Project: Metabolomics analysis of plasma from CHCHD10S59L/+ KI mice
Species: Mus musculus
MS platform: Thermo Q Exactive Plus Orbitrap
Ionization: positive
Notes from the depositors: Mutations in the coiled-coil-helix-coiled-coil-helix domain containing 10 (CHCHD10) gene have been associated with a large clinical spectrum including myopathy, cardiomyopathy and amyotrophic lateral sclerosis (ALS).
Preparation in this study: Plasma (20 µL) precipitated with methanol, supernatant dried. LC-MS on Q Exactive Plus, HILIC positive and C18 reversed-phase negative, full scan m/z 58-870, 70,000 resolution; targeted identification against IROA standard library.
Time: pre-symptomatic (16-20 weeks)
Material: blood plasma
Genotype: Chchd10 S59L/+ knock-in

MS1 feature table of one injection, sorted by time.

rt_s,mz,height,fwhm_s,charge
129,378.210,4.0e5,5,-
129,159.102,3.8e5,8,-
129,299.197,4.9e5,5,-
129,346.235,4.8e5,5,-
130,346.212,6.7e5,5,-
130,443.296,4.3e5,5,1
130,254.095,1.0e6,15,-
130,403.206,9.1e5,6,-
130,97.065,2.4e6,6,-
130,151.062,6.6e5,7,-
130,344.215,1.8e6,5,1
130,442.293,1.6e6,6,-
130,470.397,5.2e5,8,1
130,291.065,4.7e5,9,-
131,417.222,2.0e6,8,-
131,514.285,4.1e5,7,1
131,196.097,3.8e5,5,-
132,391.206,1.3e6,6,1
132,245.150,5.4e5,4,1
132,174.055,4.3e5,12,-
132,100.040,3.7e5,6,-
133,83.061,1.8e6,20,-
133,123.081,6.9e5,12,-
133,368.426,6.6e5,5,1
133,177.066,6.4e5,5,-
133,418.225,5.5e5,8,-
133,389.227,4.6e5,6,1
133,356.255,6.0e5,12,-
133,239.078,1.2e6,5,-
133,108.045,8.1e5,5,-
133,270.182,5.2e5,9,-
133,130.159,3.8e5,26,-
135,256.105,8.9e5,5,-
135,226.155,3.8e5,7,-
135,130.050,1.8e6,4,1
135,172.061,8.3e5,4,-
135,320.100,5.0e5,6,-
135,379.195,4.2e5,7,-
135,84.045,3.7e5,5,-
135,190.071,2.0e6,4,1
135,403.366,6.6e5,6,1
135,74.097,2.4e6,22,-
135,185.165,4.6e5,6,-
136,186.222,2.3e6,13,-
136,207.150,7.5e5,8,1
136,112.113,7.0e5,8,-
136,159.077,4.7e5,3,-
136,183.113,2.1e6,7,1
136,158.137,1.3e6,7,-
136,471.269,9.0e5,6,1
136,268.105,4.8e5,6,-
136,385.355,4.4e5,6,-
136,272.198,4.5e5,10,-
136,109.032,3.9e5,4,-
137,168.139,9.1e5,9,1
137,179.107,4.2e5,9,-
137,287.197,1.3e6,7,1
137,254.187,1.2e6,10,1
137,151.112,9.8e5,8,-
137,243.123,7.6e5,8,-
137,423.432,5.4e5,5,1
137,105.070,5.2e5,8,-
137,133.102,9.0e5,9,1
138,230.248,3.8e5,5,-
138,139.123,4.6e5,26,-
138,517.367,3.9e5,5,-
138,528.345,3.8e5,6,-
139,196.134,1.1e6,9,-
139,376.125,3.7e5,8,-
139,293.096,3.7e5,6,-
139,465.216,5.0e5,4,-
140,378.210,1.2e6,5,-
140,259.166,8.8e5,6,-
140,423.217,5.4e5,3,-
140,115.054,5.4e5,5,-
140,363.211,2.2e6,5,1
140,166.042,1.8e6,6,1
140,163.031,1.5e6,7,-
140,244.264,1.2e6,6,1
140,516.363,1.1e6,7,-
140,165.028,5.5e5,7,-
140,469.253,5.3e5,6,1
140,173.129,4.6e5,5,-
140,128.062,4.0e5,6,-
140,165.011,1.0e6,7,1
140,151.031,5.1e5,6,-
141,189.047,1.4e6,7,-
141,138.995,5.0e5,6,-
141,225.112,4.3e5,9,-
141,283.176,2.0e6,5,1
141,152.057,1.4e6,5,-
141,271.202,8.3e5,14,-
141,165.047,5.5e5,7,-
141,168.039,5.3e5,7,-
141,373.196,5.1e5,6,-
141,141.010,4.7e5,6,-
141,300.203,1.4e6,5,-
141,249.088,7.4e5,5,-
141,182.063,5.1e5,8,-
141,403.206,1.7e6,5,-
141,264.121,1.2e6,3,1
141,468.228,8.9e5,3,1
141,236.138,3.8e5,3,-
142,224.173,3.9e5,6,-
142,230.139,1.2e6,8,1
142,210.038,1.4e6,2,1
142,208.070,9.6e5,7,-
142,166.087,9.4e5,27,-
142,378.165,4.4e5,6,-
143,298.115,1.4e6,5,1
143,276.109,1.2e6,3,1
143,224.119,1.1e6,2,-
143,271.050,9.7e5,4,-
143,237.088,8.6e5,4,-
143,228.124,6.6e5,5,-
143,314.197,6.1e5,7,-
143,267.132,5.4e5,3,-
143,114.055,4.8e5,10,-
143,191.044,4.6e5,7,-
143,226.116,4.3e5,3,-
143,207.088,3.8e5,2,-
143,83.061,2.3e6,4,-
143,416.112,2.1e6,5,1
143,166.073,1.6e6,5,-
143,288.077,1.2e6,4,1
143,392.201,6.4e5,4,-
143,241.082,6.0e5,4,-
143,102.056,4.6e5,6,-
143,404.210,4.1e5,5,-
143,233.064,4.0e5,3,-
143,120.081,3.9e5,10,-
143,170.045,1.8e6,3,1
143,142.050,1.5e6,3,-
143,138.092,4.4e5,4,-
143,188.056,1.5e6,3,-
143,257.114,9.6e5,5,-
144,153.091,3.8e5,7,-
144,305.078,7.9e5,4,-
144,395.401,7.6e5,5,-
144,162.055,6.9e5,6,-
144,217.061,1.4e6,5,-
144,287.161,5.2e5,5,-
145,315.192,1.9e6,5,1
145,235.072,1.1e6,6,1
145,246.098,6.3e5,8,-
145,291.244,6.2e5,5,1
145,244.080,6.6e5,14,-
145,229.119,4.1e5,4,-
146,361.195,1.2e6,7,1
146,480.279,8.4e5,10,1
147,516.300,5.0e5,10,-
147,204.057,6.6e5,13,-
147,420.235,7.8e5,10,-
147,410.052,4.4e5,11,-
148,294.004,6.3e5,11,-
148,109.029,5.5e5,8,-
148,69.034,3.7e5,11,-
148,223.145,9.4e5,12,-
149,466.177,3.8e5,10,-
149,163.060,1.0e6,8,1
149,181.090,3.9e5,8,-
149,360.151,4.8e5,6,-
149,365.107,3.9e5,8,-
149,449.150,3.7e5,10,-
150,97.029,1.3e6,9,1
150,383.146,4.3e5,8,1
151,127.039,9.7e5,10,1
151,126.022,1.4e6,6,-
151,168.033,8.8e5,6,-
151,272.150,3.7e5,22,-
152,428.122,5.2e5,7,-
153,164.038,4.0e5,4,-
153,271.166,1.1e6,8,-
153,405.222,7.8e5,21,-
153,427.118,2.5e6,6,-
153,143.118,5.0e5,8,-
153,216.062,6.7e5,6,-
154,98.061,5.0e5,4,-
154,279.084,9.7e5,7,-
154,220.082,6.5e5,7,-
154,200.056,4.8e5,5,-
154,186.124,4.2e5,9,-
154,213.124,4.8e5,7,-
155,271.093,1.6e6,4,1
155,230.151,1.4e6,7,1
155,217.082,1.2e6,5,-
155,187.145,9.7e5,7,1
155,181.053,8.5e5,6,-
155,130.050,6.2e5,7,-
155,414.338,1.5e6,7,1
155,224.079,6.8e5,6,-
155,187.153,4.7e5,6,-
155,248.114,3.8e5,5,-
155,103.051,5.3e5,5,-
155,257.187,4.6e5,6,-
155,242.187,4.1e5,9,-
155,182.118,3.7e5,7,-
155,284.332,7.2e5,7,1
155,212.140,6.9e5,7,-
155,239.097,4.0e5,5,-
